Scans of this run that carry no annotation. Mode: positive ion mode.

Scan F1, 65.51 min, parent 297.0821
mz = [73.048, 91.058, 116.144, 130.159, 131.163, 144.175, 225.043, 265.019, 266.998, 281.050, 282.051, 283.030, 284.031, 285.029]
intensity = [18, 11, 4, 55, 6, 7, 12, 9, 17, 36, 7, 100, 28, 15]

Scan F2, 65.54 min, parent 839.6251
mz = [116.079, 117.091, 118.095, 130.159, 157.122, 159.138, 175.133, 176.136, 227.200, 233.174, 299.061]
intensity = [7, 100, 6, 16, 28, 7, 50, 6, 45, 23, 6]

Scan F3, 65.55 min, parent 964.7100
mz = [221.084, 225.043, 226.043, 227.022, 227.041, 239.095, 240.096, 241.092, 259.242, 266.998, 268.977, 281.050, 283.027, 285.009, 286.009, 287.007, 299.061, 300.062, 301.059, 324.986, 341.016, 342.995, 344.975, 345.975, 346.973, 355.069, 356.070, 357.068, 359.028, 360.029, 361.026, 415.036, 418.995, 643.472]
intensity = [17, 44, 8, 6, 4, 43, 9, 5, 11, 4, 8, 10, 6, 52, 12, 8, 100, 27, 14, 6, 8, 7, 20, 6, 4, 29, 10, 5, 72, 26, 16, 6, 5, 6]

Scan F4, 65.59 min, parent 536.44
mz = [119.086, 144.175, 145.178, 149.045, 167.055, 223.063, 225.043, 239.095, 268.977, 285.009, 286.010, 287.007, 299.061, 300.062, 344.975, 355.069, 356.070, 359.028]
intensity = [5, 100, 13, 7, 7, 10, 10, 9, 5, 44, 10, 5, 38, 10, 5, 21, 8, 11]

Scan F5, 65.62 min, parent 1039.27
mz = [221.084, 222.085, 223.063, 225.043, 226.043, 227.022, 227.041, 239.095, 240.095, 241.092, 266.998, 268.977, 281.050, 282.051, 283.028, 285.009, 286.009, 287.007, 299.061, 300.062, 301.059, 324.986, 341.016, 342.995, 344.975, 345.976, 346.974, 355.070, 356.070, 357.068, 359.028, 360.028, 361.026, 415.036, 418.994]
intensity = [25, 6, 10, 54, 11, 10, 5, 50, 12, 5, 5, 11, 13, 4, 7, 64, 17, 10, 100, 28, 17, 5, 7, 5, 21, 7, 5, 44, 16, 9, 67, 24, 15, 7, 8]

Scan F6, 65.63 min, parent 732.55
mz = [157.122, 175.133, 184.073, 233.174, 340.356]
intensity = [10, 31, 100, 10, 6]

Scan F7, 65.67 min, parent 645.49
mz = [135.117, 137.133, 151.148, 165.164, 173.133, 174.136, 175.132, 177.164, 179.179, 185.132, 191.179, 205.195, 255.210, 261.257, 262.261, 265.195, 357.241, 363.289, 399.252, 405.301, 643.469, 645.487]
intensity = [4, 5, 5, 5, 91, 14, 7, 5, 5, 8, 6, 6, 8, 15, 4, 6, 9, 8, 11, 5, 4, 100]

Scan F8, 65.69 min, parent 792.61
mz = [175.133, 176.136, 181.042, 184.074, 225.043, 225.091, 227.201, 233.174, 239.095, 281.051, 299.063, 353.111, 355.068, 359.029, 381.958, 383.352, 511.504, 537.494, 563.679, 578.261, 662.986, 739.392]
intensity = [100, 8, 5, 16, 15, 13, 8, 48, 10, 12, 28, 8, 11, 13, 8, 18, 8, 8, 8, 9, 8, 8]

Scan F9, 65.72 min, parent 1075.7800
mz = [149.045, 167.055, 168.056, 221.084, 223.063, 225.043, 226.043, 227.022, 227.041, 239.095, 240.095, 241.092, 266.999, 268.977, 281.051, 283.029, 285.009, 286.010, 287.007, 299.061, 300.062, 301.059, 324.986, 341.016, 342.996, 344.975, 345.975, 355.070, 356.070, 357.068, 359.028, 360.028, 361.026, 418.995]
intensity = [30, 36, 5, 17, 6, 61, 12, 12, 5, 55, 12, 6, 7, 13, 10, 11, 80, 21, 13, 100, 28, 16, 6, 6, 10, 17, 5, 35, 12, 8, 70, 23, 16, 7]

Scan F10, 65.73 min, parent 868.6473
mz = [130.159, 149.023, 157.122, 159.138, 173.117, 175.133, 176.136, 184.073, 215.164, 225.042, 227.201, 228.203, 233.175, 251.185, 255.232, 285.009, 291.216, 299.061, 309.226, 355.070, 356.069, 359.028, 367.268, 410.377, 423.361, 447.290, 468.383, 505.332, 533.255, 563.376, 592.267, 593.277, 621.418, 679.459, 737.503, 795.538]
intensity = [19, 13, 50, 12, 6, 100, 9, 24, 6, 8, 35, 5, 38, 6, 23, 21, 6, 16, 5, 11, 6, 11, 5, 6, 6, 6, 6, 9, 27, 9, 17, 34, 10, 10, 7, 6]

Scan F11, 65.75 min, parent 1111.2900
mz = [239.095, 240.096, 266.998, 268.978, 281.050, 283.028, 285.009, 286.010, 287.007, 299.061, 300.062, 301.059, 324.986, 341.017, 342.995, 344.976, 345.976, 355.070, 356.070, 357.068, 359.028, 360.028, 361.026, 400.984, 415.036, 418.995]
intensity = [59, 10, 4, 10, 13, 7, 65, 12, 5, 100, 22, 8, 6, 10, 7, 20, 5, 49, 13, 5, 94, 24, 9, 4, 7, 10]

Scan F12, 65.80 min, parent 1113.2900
mz = [167.055, 168.055, 221.084, 225.043, 226.043, 227.022, 227.040, 239.095, 240.095, 241.092, 266.998, 268.977, 281.051, 283.029, 285.009, 286.009, 287.007, 299.061, 300.062, 301.059, 324.986, 341.016, 342.995, 344.976, 345.974, 346.974, 355.069, 356.070, 357.068, 359.028, 360.028, 361.026, 400.983, 415.035, 418.994, 419.995]
intensity = [31, 4, 19, 65, 12, 12, 5, 61, 15, 8, 5, 13, 12, 9, 78, 23, 13, 100, 31, 18, 6, 7, 9, 20, 7, 4, 37, 14, 6, 81, 29, 17, 4, 4, 8, 5]

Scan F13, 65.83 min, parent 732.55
mz = [157.122, 159.138, 175.133, 176.136, 184.073, 233.175, 299.061, 340.358, 355.069]
intensity = [18, 4, 53, 5, 100, 20, 4, 7, 4]

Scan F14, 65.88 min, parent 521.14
mz = [130.159, 131.163, 299.062, 300.062]
intensity = [100, 10, 13, 5]

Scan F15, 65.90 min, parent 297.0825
mz = [130.159, 131.163, 144.175, 283.030]
intensity = [100, 11, 13, 10]

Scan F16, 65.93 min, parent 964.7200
mz = [221.084, 225.043, 226.044, 227.022, 239.095, 240.095, 259.242, 268.978, 281.051, 283.028, 285.009, 286.009, 287.007, 299.062, 300.062, 301.059, 324.986, 341.017, 342.995, 344.976, 345.976, 346.975, 355.070, 356.070, 357.068, 359.028, 360.029, 361.026, 415.037, 418.995]
intensity = [14, 36, 7, 6, 39, 8, 6, 7, 11, 6, 42, 10, 5, 100, 27, 15, 5, 6, 7, 24, 8, 5, 23, 7, 4, 72, 25, 14, 6, 5]

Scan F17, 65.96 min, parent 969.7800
mz = [205.195, 225.043, 239.095, 259.242, 260.245, 261.258, 269.227, 285.008, 299.061, 300.062, 301.059, 355.069, 359.028, 361.024, 361.274, 362.276, 363.289, 645.488, 646.492, 647.503, 648.506, 649.517, 650.521]
intensity = [7, 5, 5, 100, 19, 14, 4, 7, 10, 4, 5, 5, 7, 4, 17, 5, 6, 9, 7, 64, 34, 28, 7]

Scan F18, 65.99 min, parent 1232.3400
mz = [221.084, 222.085, 223.063, 225.043, 226.043, 227.022, 227.041, 239.095, 240.095, 241.092, 266.999, 268.977, 281.051, 283.029, 285.009, 286.009, 287.007, 299.061, 300.062, 301.059, 324.986, 341.017, 342.995, 344.975, 345.976, 355.070, 356.070, 357.068, 359.028, 360.028, 361.026, 415.036, 418.995]
intensity = [27, 6, 6, 83, 17, 15, 7, 77, 17, 9, 5, 10, 12, 9, 60, 16, 10, 100, 28, 16, 5, 5, 6, 14, 4, 32, 11, 7, 59, 20, 14, 4, 6]

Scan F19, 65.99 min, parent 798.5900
mz = [167.034, 168.038, 175.133, 225.043, 227.200, 228.204, 233.174, 279.159, 285.011, 291.216, 299.062, 355.070, 359.027, 795.542, 796.547]
intensity = [100, 7, 29, 5, 49, 10, 14, 4, 5, 5, 6, 6, 5, 5, 30]

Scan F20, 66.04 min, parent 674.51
mz = [149.024, 157.122, 175.133, 176.136, 227.200, 228.204, 233.174, 284.295, 285.010, 286.009, 287.007, 299.061, 355.070, 357.068]
intensity = [24, 13, 40, 4, 100, 18, 15, 13, 6, 6, 7, 7, 4, 4]

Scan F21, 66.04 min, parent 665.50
mz = [149.045, 157.122, 167.055, 175.133, 225.043, 227.200, 233.174, 239.095, 285.009, 299.062, 355.070, 359.028, 383.141, 384.144, 439.203, 440.206, 495.266, 496.269, 497.273, 551.329, 552.332]
intensity = [6, 9, 6, 20, 7, 13, 8, 7, 11, 6, 5, 46, 11, 5, 43, 17, 100, 49, 12, 16, 9]

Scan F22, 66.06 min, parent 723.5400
mz = [157.122, 158.126, 159.138, 171.137, 173.117, 175.133, 176.136, 184.073, 199.169, 215.164, 227.201, 228.203, 233.175, 247.206, 255.231, 291.230, 299.062, 309.228, 359.027, 367.268, 389.251, 439.202, 447.295, 495.265, 496.267, 505.334, 551.330, 552.331, 563.376, 621.415, 679.456, 721.474]
intensity = [42, 4, 9, 8, 7, 100, 8, 20, 29, 8, 37, 4, 37, 17, 15, 11, 15, 4, 5, 4, 7, 11, 14, 46, 16, 13, 18, 9, 8, 9, 12, 8]

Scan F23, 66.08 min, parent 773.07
mz = [173.117, 175.133, 176.136, 184.074, 227.200, 233.175, 234.177, 255.231, 291.216, 309.227, 355.070, 367.269, 383.205, 621.419, 679.456, 737.501, 771.484]
intensity = [4, 100, 9, 13, 7, 41, 7, 4, 9, 10, 9, 7, 8, 8, 6, 7, 15]

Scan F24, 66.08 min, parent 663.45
mz = [157.122, 175.133, 227.200, 233.174, 383.140, 439.203, 440.206, 495.266, 496.269, 497.272, 551.328, 552.332]
intensity = [5, 12, 7, 4, 8, 36, 12, 100, 37, 5, 18, 7]

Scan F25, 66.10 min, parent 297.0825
mz = [130.159, 131.163, 144.175, 281.050, 283.030, 284.030]
intensity = [100, 11, 13, 6, 22, 6]

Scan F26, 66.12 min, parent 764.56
mz = [159.138, 165.091, 167.034, 175.133, 184.073, 199.169, 203.107, 225.042, 227.200, 228.204, 233.174, 234.178, 247.205, 255.232, 256.234, 283.262, 284.265, 285.010, 291.235, 299.061, 300.061, 301.059, 309.228, 320.331, 359.028, 362.024, 393.297, 394.301, 495.266]
intensity = [11, 4, 11, 100, 38, 5, 10, 4, 50, 10, 39, 5, 21, 42, 9, 23, 4, 8, 17, 19, 10, 11, 7, 11, 9, 4, 37, 17, 11]

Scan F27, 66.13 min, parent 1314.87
mz = [221.084, 222.085, 223.063, 225.043, 226.043, 227.022, 227.041, 239.095, 240.095, 241.092, 266.998, 268.977, 281.051, 283.028, 285.009, 286.009, 287.007, 299.061, 300.062, 301.059, 324.986, 341.016, 342.995, 344.975, 355.070, 356.070, 357.068, 359.028, 360.028, 361.026, 415.036, 418.994]
intensity = [36, 8, 5, 86, 18, 16, 8, 79, 18, 9, 6, 10, 12, 9, 56, 14, 9, 100, 28, 17, 4, 5, 6, 12, 33, 12, 7, 54, 18, 12, 4, 6]

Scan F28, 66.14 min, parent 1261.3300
mz = [221.084, 225.043, 226.043, 227.022, 227.041, 239.095, 240.096, 241.092, 266.998, 268.977, 281.051, 283.029, 285.009, 286.010, 287.007, 299.062, 300.062, 301.059, 324.986, 341.017, 342.996, 344.975, 345.976, 346.974, 355.070, 356.070, 357.068, 359.028, 360.028, 361.026, 418.995]
intensity = [21, 61, 11, 12, 6, 57, 12, 6, 7, 13, 11, 10, 74, 19, 11, 100, 28, 17, 6, 6, 9, 20, 6, 4, 32, 11, 6, 71, 23, 15, 8]

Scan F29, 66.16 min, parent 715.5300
mz = [149.024, 157.122, 159.138, 175.133, 176.136, 227.200, 228.204, 233.175, 251.186, 309.227, 389.250, 505.333]
intensity = [10, 36, 7, 77, 6, 100, 12, 28, 6, 6, 6, 6]

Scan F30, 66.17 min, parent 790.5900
mz = [175.133, 175.148, 176.136, 184.074, 189.164, 227.200, 233.175, 291.214, 306.020, 309.281, 329.321, 347.328, 355.069, 357.352, 375.362, 418.994, 421.503, 449.398]
intensity = [100, 17, 5, 6, 5, 22, 37, 6, 5, 6, 7, 9, 6, 27, 23, 5, 6, 7]

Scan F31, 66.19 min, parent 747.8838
mz = [157.122, 159.138, 175.133, 176.136, 184.073, 185.078, 227.200, 233.175, 234.178, 285.009, 286.009, 287.007, 291.215, 299.061, 300.061, 301.060, 302.059, 309.279, 355.070, 357.066, 359.028, 361.026, 505.332, 563.375, 737.498]
intensity = [25, 7, 65, 7, 100, 7, 14, 32, 4, 9, 5, 5, 6, 8, 5, 8, 5, 5, 6, 4, 6, 5, 4, 4, 4]

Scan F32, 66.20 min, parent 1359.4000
mz = [221.084, 222.085, 225.043, 226.043, 227.022, 227.041, 239.095, 240.095, 241.092, 259.242, 266.998, 268.977, 281.050, 283.028, 285.009, 286.009, 287.007, 299.061, 300.062, 301.059, 342.995, 344.975, 355.070, 356.070, 357.068, 359.028, 360.028, 361.026, 415.036, 418.994, 649.519]
intensity = [39, 8, 98, 19, 18, 8, 100, 21, 11, 8, 4, 7, 10, 7, 39, 10, 6, 94, 27, 15, 4, 10, 28, 10, 6, 44, 15, 10, 4, 4, 7]

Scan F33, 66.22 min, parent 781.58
mz = [167.034, 173.117, 175.133, 176.136, 184.073, 215.163, 227.200, 228.203, 233.174, 234.178, 251.185, 255.232, 291.217, 301.141, 309.226, 367.268, 389.251, 393.297, 413.266, 425.311, 447.291, 505.333, 563.375, 621.419, 679.464, 737.503]
intensity = [7, 7, 100, 11, 5, 5, 36, 6, 47, 6, 6, 23, 10, 5, 8, 9, 5, 47, 20, 4, 5, 7, 7, 8, 8, 6]

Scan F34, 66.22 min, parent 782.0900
mz = [167.034, 173.117, 175.133, 176.136, 184.073, 215.164, 227.200, 228.204, 233.174, 234.178, 251.185, 255.232, 291.215, 301.139, 309.226, 367.268, 389.249, 393.297, 394.301, 413.266, 425.310, 447.294, 505.333, 563.377, 621.416, 679.456, 680.456, 737.501]
intensity = [5, 6, 98, 14, 5, 5, 33, 8, 49, 8, 8, 23, 12, 11, 9, 9, 13, 100, 9, 48, 7, 15, 15, 13, 12, 15, 6, 17]

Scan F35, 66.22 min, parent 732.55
mz = [157.122, 159.138, 175.133, 176.136, 184.073, 233.175, 255.232, 291.217, 340.357]
intensity = [25, 8, 78, 8, 100, 27, 6, 7, 10]

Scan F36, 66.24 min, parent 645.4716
mz = [135.117, 149.023, 149.133, 157.122, 159.138, 163.148, 173.133, 175.133, 176.136, 177.164, 189.164, 227.200, 233.174, 234.179, 255.231, 256.262, 259.242, 269.226, 291.215, 347.177, 361.273, 389.269, 403.285, 441.291, 447.292, 505.332, 563.376, 591.394, 621.420]
intensity = [28, 19, 7, 43, 8, 10, 16, 100, 12, 74, 40, 39, 40, 4, 6, 16, 75, 43, 7, 9, 53, 39, 11, 21, 9, 8, 8, 6, 4]

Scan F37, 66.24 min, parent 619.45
mz = [173.117, 175.133, 176.136, 199.169, 227.201, 229.141, 233.174, 234.178, 291.216, 309.227, 349.257, 367.268, 477.822, 495.831]
intensity = [5, 100, 7, 6, 47, 5, 45, 4, 6, 4, 5, 5, 4, 13]

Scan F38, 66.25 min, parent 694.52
mz = [149.023, 157.086, 157.122, 158.126, 159.138, 171.138, 173.117, 175.133, 176.136, 215.164, 227.200, 228.204, 233.174, 234.178, 251.185, 255.231, 268.100, 291.216, 309.226, 367.269, 425.311]
intensity = [27, 10, 42, 5, 10, 9, 5, 100, 11, 5, 23, 5, 49, 7, 7, 6, 6, 11, 6, 8, 5]

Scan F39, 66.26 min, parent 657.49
mz = [149.023, 157.122, 158.126, 159.138, 173.117, 175.133, 176.137, 227.200, 228.204, 233.175, 234.178, 251.186, 291.216, 309.226, 367.269, 389.250, 447.294, 505.333, 563.375, 621.415]
intensity = [7, 46, 5, 9, 5, 100, 12, 52, 8, 39, 6, 6, 8, 5, 8, 5, 6, 4, 4, 5]

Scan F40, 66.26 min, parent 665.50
mz = [149.045, 157.122, 167.056, 175.133, 225.043, 227.200, 233.174, 239.095, 285.009, 299.062, 341.017, 342.996, 355.069, 359.028, 383.140, 439.203, 440.207, 495.266, 496.269, 497.272, 551.329, 552.331]
intensity = [9, 9, 6, 20, 12, 12, 8, 9, 15, 9, 5, 5, 6, 65, 11, 43, 16, 100, 45, 10, 16, 8]

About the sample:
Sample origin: Theonella swinhoei
Acquired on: Q Exactive
Material: whole sponge
Strain: yellow chemotype
Data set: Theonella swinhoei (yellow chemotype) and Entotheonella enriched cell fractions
